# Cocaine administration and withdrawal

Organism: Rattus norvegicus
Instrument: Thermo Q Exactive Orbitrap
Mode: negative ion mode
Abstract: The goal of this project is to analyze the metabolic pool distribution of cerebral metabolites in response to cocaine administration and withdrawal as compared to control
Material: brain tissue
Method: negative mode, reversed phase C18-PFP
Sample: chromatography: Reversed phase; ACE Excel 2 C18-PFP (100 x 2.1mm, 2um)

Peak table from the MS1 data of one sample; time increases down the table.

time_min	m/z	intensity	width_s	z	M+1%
5.91	376.5	6.1e4	4	-	-
5.92	337.4	9.7e4	4	1	25
5.92	570.0	2.4e5	2	1	27
5.92	556.1	2.0e5	2	1	33
5.92	309.3	7.0e4	2	1	22
5.93	415.2	3.1e5	2	1	24
5.93	401.1	5.0e4	2	1	30
5.94	480.3	3.5e5	2	1	37
5.94	803.1	1.7e5	15	1	62
5.94	367.5	7.6e4	4	-	-
5.94	789.2	2.8e5	13	1	41
5.94	811.0	5.3e4	6	-	-
5.95	659.5	4.9e5	8	-	-
5.96	391.2	2.6e6	2	1	26
5.96	303.3	2.4e6	2	1	24
5.96	285.2	2.1e6	2	1	19
5.96	420.7	7.9e5	2	1	21
5.96	317.2	3.7e5	2	1	27
5.96	409.0	3.7e5	2	1	22
5.96	376.3	2.2e5	2	-	-
5.96	299.2	1.5e5	2	1	27
5.96	91.0	6.8e4	3	-	-
5.97	377.0	8.9e5	2	1	18
5.97	660.6	2.1e5	8	1	33
5.97	965.2	1.3e5	4	1	42
5.97	407.5	6.3e4	2	-	-
5.99	355.3	1.4e5	2	1	27
5.99	417.2	7.6e4	2	-	-
5.99	603.9	5.1e4	3	-	-
6.00	596.0	1.1e6	3	1	30
6.00	582.1	7.8e5	3	1	31
6.00	595.3	1.1e5	3	-	-
6.00	435.3	8.6e4	3	-	-
6.00	395.7	8.5e4	4	-	-
6.00	665.7	5.3e4	3	1	41
6.00	876.6	8.7e4	7	-	-
6.00	831.6	5.2e4	19	-	-
6.01	279.3	2.1e6	3	1	21
6.01	396.7	8.9e5	2	1	16
6.01	352.9	7.4e5	2	1	24
6.01	352.2	1.8e5	2	-	-
6.01	859.6	5.0e4	6	-	-
6.02	805.5	7.5e4	6	-	-
6.04	807.1	9.2e4	11	1	43
6.05	325.4	1.7e5	3	1	27
6.06	417.2	5.6e5	3	1	27
6.06	329.3	1.8e5	3	-	-
6.06	446.6	1.6e5	3	1	35
6.06	403.1	1.6e5	3	1	20
6.06	311.4	5.9e4	3	-	-
6.06	343.3	5.4e4	3	1	29
6.06	435.0	5.2e4	3	-	-
6.08	267.3	7.4e4	2	1	24
6.08	527.4	5.4e4	3	1	51
6.08	874.6	4.9e4	11	-	-
6.09	792.2	3.2e5	12	-	-
6.09	806.1	2.2e5	11	-	-
6.10	978.8	5.3e4	8	-	-
6.13	793.2	1.4e5	13	1	36
6.13	409.4	1.3e5	4	1	37
6.13	351.4	5.6e4	5	-	-
6.14	791.5	7.7e4	11	-	-
6.14	536.6	6.3e4	11	-	-
6.14	875.7	7.0e4	15	-	-
6.15	393.2	8.5e4	3	1	22
6.16	305.3	2.4e5	3	1	27
6.16	925.2	1.3e5	5	1	55
6.16	378.9	9.6e4	3	1	31
6.16	422.8	9.1e4	3	1	25
6.16	842.2	7.6e4	8	-	-
6.17	841.7	4.9e4	3	-	-
6.20	863.7	6.9e4	5	1	50
6.22	281.3	3.6e5	3	1	18
6.22	354.9	8.1e4	3	1	26
6.22	873.7	6.6e4	3	-	-
6.22	398.8	8.2e4	3	-	-
6.23	866.2	2.8e5	4	1	44
6.23	880.1	1.3e5	4	1	39
6.24	865.5	6.2e4	5	-	-
6.24	339.4	5.6e4	3	1	22
